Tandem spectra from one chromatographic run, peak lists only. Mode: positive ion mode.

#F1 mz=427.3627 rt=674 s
105.0705, 12; 107.0830, 18; 109.0997, 22; 119.0846, 25; 121.1018, 12; 131.0845, 16; 133.1001, 32; 135.1148, 35; 145.0989, 28; 147.1157, 37; 149.1328, 16; 159.1161, 44; 161.1332, 39; 163.1469, 25; 173.1327, 12; 175.1475, 48; 177.1625, 26; 187.1474, 50; 189.1629, 76; 193.1580, 11; 201.1628, 100; 202.1650, 13; 203.1787, 35; 207.1759, 13; 215.1785, 58; 229.1956, 21; 243.2108, 14; 409.3467, 34

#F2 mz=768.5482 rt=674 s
136.0395, 4; 374.2699, 7; 377.2655, 9; 392.2802, 100; 393.2838, 26; 395.2781, 13; 399.2517, 9

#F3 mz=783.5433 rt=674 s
136.0381, 6; 184.0730, 4; 374.2697, 5; 392.2794, 100; 393.2827, 24; 394.2848, 3; 399.2503, 35; 400.2532, 17; 401.2607, 4; 403.2825, 62; 404.2874, 32; 405.2955, 22; 406.2956, 3

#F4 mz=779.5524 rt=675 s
392.2795, 7; 399.2516, 73; 400.2544, 22; 401.2599, 4; 403.2820, 100; 404.2854, 23; 405.2948, 7

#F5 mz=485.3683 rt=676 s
145.0996, 25; 165.0932, 24; 179.0344, 17; 189.1662, 16; 194.0235, 16; 197.0503, 15; 207.0622, 20; 215.1816, 19; 221.1899, 15; 321.2814, 22; 465.3349, 55; 466.3371, 24; 467.3290, 21; 483.3415, 100

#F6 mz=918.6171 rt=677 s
192.0654, 3; 227.1430, 3; 236.0898, 3; 319.2428, 5; 337.2529, 28; 338.2572, 6; 357.2809, 8; 490.2968, 100; 491.2988, 26; 492.3030, 8; 508.3017, 12; 509.3092, 5; 526.3150, 7; 846.5707, 4; 882.5870, 4

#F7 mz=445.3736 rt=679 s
137.0957, 4; 139.0753, 3; 149.0952, 17; 163.1129, 11; 165.0904, 100; 166.0945, 9; 175.1123, 6; 177.0913, 18; 177.1281, 3; 185.1314, 4; 187.1117, 4; 189.0917, 6; 189.1251, 3; 191.1067, 18; 199.1123, 6; 201.1283, 4; 203.1068, 16; 203.1424, 4; 204.1116, 4; 205.1211, 26; 206.1251, 5; 216.1160, 3; 217.1220, 5; 219.1387, 9; 231.1371, 9; 427.3563, 4

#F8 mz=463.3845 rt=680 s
137.0951, 3; 149.0956, 12; 163.1114, 11; 165.0904, 100; 166.0943, 11; 175.1115, 6; 177.0907, 15; 187.1122, 3; 189.0912, 5; 189.1266, 5; 191.1065, 16; 201.1285, 3; 203.1075, 13; 203.1430, 5; 205.1215, 23; 206.1257, 4; 217.1229, 4; 219.1374, 9; 231.1387, 9; 233.1537, 4; 427.3566, 11; 428.3607, 3

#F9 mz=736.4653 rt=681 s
130.0492, 4; 144.0145, 5; 162.0206, 29; 164.0162, 4; 165.0921, 81; 166.0932, 10; 170.0275, 5; 179.0483, 90; 180.0494, 7; 233.0590, 32; 234.0627, 4; 245.0593, 8; 291.0614, 5; 308.0907, 100; 309.0953, 11; 310.0949, 5; 381.3002, 8; 428.3655, 8

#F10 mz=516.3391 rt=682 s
132.0441, 8; 134.0598, 34; 160.0388, 35; 161.0410, 5; 178.0496, 100; 179.0510, 7; 196.0607, 16; 238.0714, 41; 239.0706, 4

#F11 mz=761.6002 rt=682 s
184.0738, 4; 219.1764, 3; 307.2278, 6; 381.2982, 37; 382.3017, 8; 403.2825, 100; 404.2862, 26; 405.2907, 4

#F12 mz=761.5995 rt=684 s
219.1742, 6; 307.2268, 7; 381.2975, 47; 382.3020, 12; 403.2825, 100; 404.2870, 27; 405.2917, 5

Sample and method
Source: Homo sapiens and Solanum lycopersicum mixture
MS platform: maXis
Preparation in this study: Extraction in 70/30 MeOH/water, Oasis HLB SPE, resuspension with amitriptyline internal standard. UHPLC on Kinetex C18 or C18 polar columns, Maxis II qTOF, positive mode, triplicate injections.
Serum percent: 0
Material: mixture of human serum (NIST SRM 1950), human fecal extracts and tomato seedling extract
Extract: 70/30 methanol/water, SPE Oasis HLB
Data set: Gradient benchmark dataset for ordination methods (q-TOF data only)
